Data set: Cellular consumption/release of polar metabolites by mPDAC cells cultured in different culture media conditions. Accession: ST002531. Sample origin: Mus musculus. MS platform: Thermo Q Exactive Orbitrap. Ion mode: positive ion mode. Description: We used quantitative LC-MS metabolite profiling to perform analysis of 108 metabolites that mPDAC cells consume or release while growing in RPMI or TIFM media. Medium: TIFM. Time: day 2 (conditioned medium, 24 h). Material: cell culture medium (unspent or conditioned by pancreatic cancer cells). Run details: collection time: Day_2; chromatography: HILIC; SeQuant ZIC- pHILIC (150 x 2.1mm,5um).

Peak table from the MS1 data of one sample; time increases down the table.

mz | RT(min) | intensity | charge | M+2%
107.608 | 1.88 | 3.1e5 | - | -
149.337 | 1.88 | 3.1e5 | - | -
173.116 | 1.88 | 3.0e5 | - | -
708.606 | 1.88 | 2.9e5 | - | -
731.620 | 1.90 | 8.9e5 | - | -
424.004 | 1.90 | 8.1e5 | - | -
82.514 | 1.90 | 7.6e5 | - | -
395.357 | 1.90 | 6.6e5 | - | -
784.585 | 1.90 | 6.5e5 | - | -
784.723 | 1.90 | 6.5e5 | - | -
88.519 | 1.90 | 6.2e5 | - | -
364.343 | 1.90 | 6.1e5 | - | -
676.699 | 1.90 | 5.7e5 | - | -
906.260 | 1.90 | 5.6e5 | - | -
502.318 | 1.90 | 5.3e5 | - | -
753.778 | 1.90 | 4.7e5 | - | -
858.771 | 1.90 | 4.5e5 | - | -
523.456 | 1.90 | 4.5e5 | - | -
91.520 | 1.90 | 4.1e5 | - | -
88.965 | 1.90 | 4.1e5 | - | -
250.889 | 1.90 | 4.1e5 | - | -
79.288 | 1.90 | 4.1e5 | - | -
88.631 | 1.90 | 4.0e5 | - | -
766.643 | 1.90 | 3.9e5 | - | -
128.710 | 1.90 | 3.7e5 | - | -
411.564 | 1.90 | 3.6e5 | - | -
304.249 | 1.90 | 3.4e5 | - | -
125.920 | 1.90 | 3.4e5 | - | -
534.447 | 1.90 | 3.3e5 | - | -
152.946 | 1.90 | 3.2e5 | - | -
94.786 | 1.90 | 3.2e5 | - | -
232.649 | 1.90 | 3.1e5 | - | -
82.647 | 1.90 | 2.7e5 | - | -
81.207 | 1.90 | 2.7e5 | - | -
113.241 | 1.90 | 2.7e5 | - | -
199.170 | 1.90 | 2.6e5 | - | -
504.432 | 1.92 | 9.7e5 | - | -
798.634 | 1.92 | 8.8e5 | - | -
828.669 | 1.92 | 7.3e5 | - | -
414.323 | 1.92 | 7.1e5 | - | -
458.422 | 1.92 | 6.3e5 | - | -
449.186 | 1.92 | 6.2e5 | - | -
352.322 | 1.92 | 6.0e5 | - | -
767.654 | 1.92 | 5.4e5 | - | -
819.677 | 1.92 | 5.4e5 | - | -
159.564 | 1.92 | 5.1e5 | - | -
91.407 | 1.92 | 5.0e5 | - | -
79.510 | 1.92 | 5.0e5 | - | -
384.584 | 1.92 | 4.7e5 | - | -
82.626 | 1.92 | 4.2e5 | - | -
830.688 | 1.92 | 4.1e5 | - | -
91.744 | 1.92 | 4.0e5 | - | -
86.626 | 1.92 | 3.9e5 | - | -
167.073 | 1.92 | 3.7e5 | - | -
138.023 | 1.92 | 3.7e5 | - | -
136.106 | 1.92 | 3.5e5 | - | -
83.960 | 1.92 | 3.3e5 | - | -
197.556 | 1.92 | 3.3e5 | - | -
221.040 | 1.92 | 3.2e5 | - | -
370.296 | 1.92 | 3.1e5 | - | -
130.864 | 1.92 | 2.5e5 | - | -
149.024 | 1.94 | 6.2e5 | - | -
439.421 | 1.94 | 5.1e5 | - | -
792.754 | 1.94 | 5.0e5 | - | -
294.445 | 1.94 | 4.9e5 | - | -
408.369 | 1.94 | 4.7e5 | - | -
468.391 | 1.94 | 4.6e5 | - | -
854.583 | 1.94 | 3.9e5 | - | -
817.746 | 1.94 | 3.8e5 | - | -
144.157 | 1.94 | 3.7e5 | - | -
855.751 | 1.94 | 3.5e5 | - | -
237.908 | 1.94 | 3.4e5 | - | -
108.151 | 1.94 | 3.4e5 | - | -
88.855 | 1.94 | 3.3e5 | - | -
191.144 | 1.94 | 3.1e5 | - | -
729.590 | 1.94 | 3.1e5 | - | -
158.611 | 1.94 | 2.9e5 | - | -
85.201 | 1.94 | 2.8e5 | - | -
227.562 | 1.94 | 2.7e5 | - | -
90.188 | 1.94 | 2.7e5 | - | -
104.427 | 1.94 | 2.6e5 | - | -
86.420 | 1.94 | 2.4e5 | - | -
392.338 | 1.96 | 9.6e5 | - | -
320.317 | 1.96 | 8.6e5 | - | -
635.457 | 1.96 | 8.3e5 | - | -
727.632 | 1.96 | 7.9e5 | - | -
424.364 | 1.96 | 7.6e5 | - | -
402.340 | 1.96 | 7.5e5 | - | -
526.433 | 1.96 | 7.5e5 | - | -
482.208 | 1.96 | 6.1e5 | - | -
423.352 | 1.96 | 5.9e5 | - | -
405.322 | 1.96 | 5.5e5 | - | -
451.384 | 1.96 | 5.2e5 | - | -
336.327 | 1.96 | 4.8e5 | - | -
245.196 | 1.96 | 4.8e5 | - | -
728.622 | 1.96 | 4.6e5 | - | -
707.599 | 1.96 | 4.5e5 | - | -
302.356 | 1.96 | 4.5e5 | - | -
337.315 | 1.96 | 4.5e5 | - | -
360.181 | 1.96 | 4.5e5 | - | -
814.690 | 1.96 | 4.3e5 | - | -
159.449 | 1.96 | 4.3e5 | - | -
79.622 | 1.96 | 4.1e5 | - | -
76.173 | 1.96 | 4.0e5 | - | -
319.285 | 1.96 | 3.8e5 | - | -
301.950 | 1.96 | 3.3e5 | - | -
76.508 | 1.96 | 3.3e5 | - | -
312.404 | 1.96 | 2.8e5 | - | -
93.019 | 1.96 | 2.8e5 | - | -
79.398 | 1.98 | 9.7e5 | - | -
700.591 | 1.98 | 9.4e5 | - | -
395.278 | 1.98 | 9.2e5 | - | -
834.601 | 1.98 | 7.6e5 | - | -
768.539 | 1.98 | 6.8e5 | - | -
487.406 | 1.98 | 6.3e5 | - | -
769.542 | 1.98 | 5.7e5 | - | -
455.416 | 1.98 | 4.7e5 | - | -
188.445 | 1.98 | 4.2e5 | - | -
746.600 | 1.98 | 4.2e5 | - | -
469.813 | 1.98 | 3.8e5 | - | -
785.655 | 1.98 | 3.5e5 | - | -
350.318 | 1.98 | 3.2e5 | - | -
168.776 | 1.98 | 3.2e5 | - | -
176.483 | 1.98 | 2.8e5 | - | -
146.713 | 1.98 | 2.6e5 | - | -
377.346 | 2.00 | 9.5e5 | - | -
79.289 | 2.00 | 7.7e5 | - | -
275.259 | 2.00 | 7.0e5 | - | -
798.534 | 2.00 | 6.9e5 | - | -
925.742 | 2.00 | 6.3e5 | - | -
837.620 | 2.00 | 6.1e5 | - | -
159.567 | 2.00 | 5.3e5 | - | -
701.560 | 2.00 | 5.2e5 | - | -
662.508 | 2.00 | 5.0e5 | - | -
333.301 | 2.00 | 4.7e5 | - | -
865.306 | 2.00 | 4.6e5 | - | -
350.419 | 2.00 | 4.3e5 | - | -
190.050 | 2.00 | 4.1e5 | - | -
287.221 | 2.00 | 3.7e5 | - | -
92.482 | 2.00 | 3.7e5 | - | -
264.964 | 2.00 | 3.2e5 | - | -
159.515 | 2.00 | 3.0e5 | - | -
88.810 | 2.00 | 3.0e5 | - | -
165.625 | 2.00 | 2.8e5 | - | -
748.596 | 2.02 | 6.9e5 | - | -
330.337 | 2.02 | 5.0e5 | - | -
650.544 | 2.02 | 4.5e5 | - | -
341.049 | 2.02 | 4.1e5 | - | -
769.506 | 2.02 | 3.9e5 | - | -
327.254 | 2.02 | 3.9e5 | - | -
133.073 | 2.02 | 3.6e5 | - | -
397.294 | 2.02 | 3.3e5 | - | -
718.618 | 2.02 | 3.3e5 | - | -
506.435 | 2.02 | 2.3e5 | - | -
121.251 | 2.02 | 2.0e5 | - | -
387.194 | 2.04 | 8.9e5 | - | -
356.353 | 2.04 | 6.7e5 | - | -
341.305 | 2.04 | 6.2e5 | - | -
138.066 | 2.04 | 5.4e5 | - | -
119.086 | 2.04 | 4.9e5 | - | -
464.329 | 2.04 | 4.8e5 | - | -
615.576 | 2.04 | 4.5e5 | - | -
701.593 | 2.04 | 4.0e5 | - | -
923.728 | 2.04 | 3.4e5 | - | -
74.216 | 2.04 | 2.9e5 | - | -
77.302 | 2.04 | 2.1e5 | - | -
734.623 | 2.05 | 5.8e5 | - | -
728.585 | 2.05 | 5.7e5 | - | -
427.304 | 2.05 | 4.7e5 | - | -
357.301 | 2.05 | 4.6e5 | - | -
135.081 | 2.05 | 4.0e5 | - | -
715.663 | 2.05 | 3.1e5 | - | -
413.307 | 2.07 | 9.3e5 | - | -
159.510 | 2.07 | 7.6e5 | - | -
449.350 | 2.07 | 5.4e5 | - | -
294.228 | 2.07 | 4.1e5 | - | -
314.278 | 2.07 | 3.2e5 | - | -
683.544 | 2.07 | 3.1e5 | - | -
662.518 | 2.07 | 3.1e5 | - | -
163.076 | 2.07 | 2.9e5 | - | -
396.281 | 2.07 | 2.3e5 | - | -
657.547 | 2.09 | 9.8e5 | - | -
672.560 | 2.09 | 5.4e5 | - | -
818.580 | 2.09 | 4.8e5 | - | -
76.395 | 2.09 | 4.8e5 | - | -
713.544 | 2.09 | 3.5e5 | - | -
420.203 | 2.09 | 3.3e5 | - | -
687.517 | 2.09 | 3.3e5 | - | -
318.351 | 2.09 | 2.9e5 | - | -
742.472 | 2.09 | 2.7e5 | - | -
660.162 | 2.09 | 2.6e5 | - | -
276.218 | 2.09 | 2.5e5 | - | -
388.197 | 2.09 | 2.4e5 | - | -
501.372 | 2.11 | 6.5e5 | - | -
523.361 | 2.11 | 5.8e5 | - | -
281.139 | 2.11 | 5.8e5 | - | -
686.636 | 2.11 | 5.4e5 | - | -
316.213 | 2.11 | 5.4e5 | - | -
76.286 | 2.11 | 3.6e5 | - | -
460.271 | 2.11 | 2.7e5 | - | -
685.628 | 2.11 | 2.3e5 | - | -
981.279 | 2.11 | 2.3e5 | - | -
171.643 | 2.11 | 2.2e5 | - | -
168.292 | 2.11 | 2.1e5 | - | -
288.254 | 2.13 | 8.9e5 | - | -
718.565 | 2.13 | 8.1e5 | - | -
437.194 | 2.13 | 5.3e5 | - | -
721.568 | 2.13 | 4.1e5 | - | -
481.320 | 2.13 | 3.9e5 | - | -
350.413 | 2.13 | 2.5e5 | - | -
376.176 | 2.13 | 2.5e5 | - | -
814.689 | 2.13 | 2.4e5 | - | -
316.285 | 2.13 | 1.8e5 | - | -
553.822 | 2.15 | 3.5e5 | - | -
360.181 | 2.15 | 2.7e5 | - | -
419.171 | 2.15 | 2.5e5 | - | -
328.234 | 2.17 | 5.3e5 | - | -
638.045 | 2.17 | 3.2e5 | - | -
789.552 | 2.17 | 3.2e5 | - | -
255.160 | 2.17 | 3.1e5 | - | -
551.503 | 2.17 | 2.8e5 | - | -
458.236 | 2.17 | 1.9e5 | - | -
572.372 | 2.17 | 1.8e5 | - | -
217.108 | 2.19 | 6.7e5 | - | -
272.186 | 2.19 | 6.7e5 | - | -
690.533 | 2.19 | 6.5e5 | - | -
274.085 | 2.19 | 6.2e5 | - | -
372.260 | 2.19 | 3.9e5 | - | -
436.198 | 2.19 | 3.4e5 | - | -
251.186 | 2.19 | 2.8e5 | - | -
819.584 | 2.19 | 2.6e5 | - | -
335.033 | 2.19 | 2.2e5 | - | -
271.376 | 2.19 | 1.8e5 | - | -
168.139 | 2.19 | 1.7e5 | - | -
312.404 | 2.19 | 1.6e5 | - | -
146.713 | 2.19 | 1.3e5 | - | -
790.549 | 2.21 | 5.6e5 | - | -
568.341 | 2.21 | 1.9e5 | - | -
272.223 | 2.21 | 1.8e5 | - | -
908.259 | 2.21 | 1.5e5 | - | -
234.134 | 2.23 | 6.7e5 | - | -
494.326 | 2.23 | 4.8e5 | - | -
360.320 | 2.23 | 3.1e5 | - | -
159.505 | 2.23 | 2.7e5 | - | -
298.084 | 2.23 | 2.4e5 | - | -
214.181 | 2.23 | 1.5e5 | - | -
451.289 | 2.25 | 7.1e5 | - | -
173.081 | 2.25 | 2.2e5 | - | -
203.148 | 2.25 | 2.0e5 | - | -
518.406 | 2.25 | 1.9e5 | - | -
216.196 | 2.25 | 1.5e5 | - | -
480.346 | 2.25 | 1.4e5 | - | -
546.429 | 2.27 | 8.3e5 | - | -
548.445 | 2.27 | 3.2e5 | - | -
157.170 | 2.27 | 2.9e5 | - | -
272.259 | 2.27 | 2.3e5 | - | -
360.062 | 2.29 | 4.4e5 | - | -
284.208 | 2.29 | 4.0e5 | - | -
544.342 | 2.29 | 2.9e5 | - | -
371.328 | 2.29 | 2.6e5 | - | -
495.329 | 2.29 | 2.1e5 | - | -
382.245 | 2.29 | 1.5e5 | - | -
536.214 | 2.29 | 1.4e5 | - | -
238.181 | 2.29 | 1.2e5 | - | -
432.281 | 2.31 | 6.6e5 | - | -
476.308 | 2.31 | 3.3e5 | - | -
438.437 | 2.31 | 3.0e5 | - | -
457.241 | 2.31 | 2.7e5 | - | -
468.310 | 2.31 | 2.5e5 | - | -
276.181 | 2.31 | 1.7e5 | - | -
230.249 | 2.31 | 1.7e5 | - | -
183.107 | 2.31 | 1.5e5 | - | -
314.218 | 2.33 | 3.0e5 | - | -
472.276 | 2.33 | 1.7e5 | - | -
467.350 | 2.33 | 1.5e5 | - | -
360.363 | 2.33 | 1.5e5 | - | -
358.244 | 2.33 | 1.5e5 | - | -
530.264 | 2.33 | 1.4e5 | - | -
244.166 | 2.33 | 1.1e5 | - | -
338.218 | 2.35 | 5.6e5 | - | -
428.250 | 2.35 | 2.8e5 | - | -
298.166 | 2.35 | 1.6e5 | - | -
485.273 | 2.35 | 1.4e5 | - | -
193.144 | 2.35 | 1.4e5 | - | -
357.280 | 2.35 | 1.1e5 | - | -
423.995 | 2.37 | 1.9e5 | - | -
198.186 | 2.37 | 1.6e5 | - | -
740.607 | 2.37 | 1.3e5 | - | -
335.005 | 2.37 | 1.1e5 | - | -
410.327 | 2.39 | 5.3e5 | 1 | -
343.296 | 2.39 | 4.6e5 | - | -
266.174 | 2.39 | 2.5e5 | - | -
423.426 | 2.39 | 1.3e5 | - | -
583.256 | 2.39 | 1.2e5 | - | -
259.155 | 2.41 | 8.8e5 | 1 | -
277.165 | 2.41 | 6.0e5 | - | -
253.165 | 2.41 | 5.7e5 | - | -
327.202 | 2.41 | 5.5e5 | 1 | -
156.139 | 2.43 | 4.9e5 | - | -
232.155 | 2.43 | 2.5e5 | - | -
405.415 | 2.43 | 2.3e5 | - | -
190.144 | 2.43 | 2.1e5 | - | -
180.102 | 2.43 | 1.4e5 | - | -
333.145 | 2.43 | 1.3e5 | - | -
217.144 | 2.43 | 1.2e5 | - | -
772.612 | 2.43 | 1.0e5 | - | -
211.134 | 2.43 | 1.0e5 | - | -
313.322 | 2.43 | 8.9e4 | - | -
384.224 | 2.45 | 4.8e5 | - | -
324.202 | 2.45 | 4.8e5 | - | -
248.150 | 2.45 | 3.6e5 | - | -
320.366 | 2.45 | 2.0e5 | - | -
219.143 | 2.45 | 1.9e5 | - | -
262.075 | 2.45 | 1.8e5 | - | -
289.165 | 2.45 | 1.2e5 | - | -
318.351 | 2.45 | 1.1e5 | - | -
934.641 | 2.45 | 9.7e4 | - | -
400.379 | 2.45 | 8.8e4 | - | -
131.163 | 2.45 | 8.3e4 | - | -
366.400 | 2.45 | 8.2e4 | - | -
128.107 | 2.47 | 3.9e5 | - | -
226.166 | 2.47 | 3.6e5 | - | -
230.140 | 2.47 | 2.6e5 | - | -
654.440 | 2.47 | 2.4e5 | - | -
159.509 | 2.47 | 2.1e5 | - | -
262.166 | 2.47 | 2.0e5 | - | -
212.165 | 2.47 | 2.0e5 | - | -
165.076 | 2.47 | 1.8e5 | - | -
326.199 | 2.47 | 1.7e5 | - | -
407.431 | 2.47 | 1.4e5 | - | -
187.145 | 2.47 | 1.2e5 | - | -
292.176 | 2.47 | 1.1e5 | - | -
198.113 | 2.47 | 9.7e4 | - | -
753.638 | 2.47 | 7.8e4 | - | -
408.310 | 2.47 | 7.4e4 | - | -
215.128 | 2.49 | 9.3e5 | - | -
245.139 | 2.49 | 9.0e5 | - | -
321.132 | 2.49 | 8.8e5 | 1 | -
263.150 | 2.49 | 7.0e5 | - | -
323.171 | 2.49 | 6.2e5 | - | -
209.139 | 2.49 | 5.6e5 | - | -
250.166 | 2.49 | 5.2e5 | - | -
200.146 | 2.49 | 4.0e5 | - | -
236.167 | 2.49 | 3.9e5 | - | -
254.161 | 2.49 | 3.5e5 | - | -
233.139 | 2.49 | 3.4e5 | - | -
230.176 | 2.49 | 3.4e5 | - | -
261.132 | 2.49 | 3.3e5 | - | -
193.134 | 2.49 | 2.9e5 | - | -
340.260 | 2.49 | 2.5e5 | - | -
260.150 | 2.49 | 2.1e5 | - | -
201.160 | 2.49 | 2.1e5 | - | -
173.129 | 2.49 | 1.8e5 | - | -
187.097 | 2.49 | 1.8e5 | - | -
305.158 | 2.49 | 1.7e5 | - | -
306.182 | 2.49 | 1.7e5 | - | -
216.160 | 2.49 | 1.7e5 | - | -
218.157 | 2.49 | 1.7e5 | - | -
216.124 | 2.49 | 1.4e5 | - | -
372.348 | 2.49 | 1.3e5 | - | -
238.166 | 2.49 | 1.3e5 | - | -
185.118 | 2.49 | 1.3e5 | - | -
196.097 | 2.49 | 1.2e5 | - | -
176.092 | 2.49 | 1.1e5 | - | -
662.502 | 2.49 | 1.1e5 | - | -
169.086 | 2.49 | 1.1e5 | - | -
262.145 | 2.49 | 1.1e5 | - | -
453.344 | 2.49 | 1.0e5 | - | -
193.157 | 2.49 | 1.0e5 | - | -
242.158 | 2.49 | 8.6e4 | - | -
124.087 | 2.50 | 9.1e5 | - | -
201.113 | 2.50 | 4.8e5 | - | -
234.134 | 2.50 | 4.6e5 | - | -
266.161 | 2.50 | 4.4e5 | - | -
165.114 | 2.50 | 3.9e5 | - | -
255.121 | 2.50 | 3.7e5 | - | -
302.197 | 2.50 | 3.6e5 | - | -
218.139 | 2.50 | 3.3e5 | - | -
456.447 | 2.50 | 3.1e5 | - | -
177.113 | 2.50 | 2.8e5 | - | -
205.147 | 2.50 | 2.7e5 | - | -
310.187 | 2.50 | 2.6e5 | - | -
185.129 | 2.50 | 2.1e5 | - | -
183.102 | 2.50 | 2.1e5 | - | -
121.097 | 2.50 | 2.0e5 | - | -
285.132 | 2.50 | 1.8e5 | - | -
249.134 | 2.50 | 1.8e5 | - | -
236.150 | 2.50 | 1.8e5 | - | -
202.087 | 2.50 | 1.5e5 | - | -
173.137 | 2.50 | 1.5e5 | - | -
246.134 | 2.50 | 1.4e5 | - | -
89.060 | 2.50 | 1.4e5 | - | -
320.208 | 2.50 | 1.4e5 | - | -
202.144 | 2.50 | 1.3e5 | - | -
171.102 | 2.50 | 1.2e5 | - | -
298.187 | 2.50 | 1.2e5 | - | -
456.245 | 2.50 | 1.1e5 | - | -
227.128 | 2.50 | 1.1e5 | - | -
212.129 | 2.50 | 1.0e5 | - | -
153.092 | 2.50 | 8.5e4 | - | -
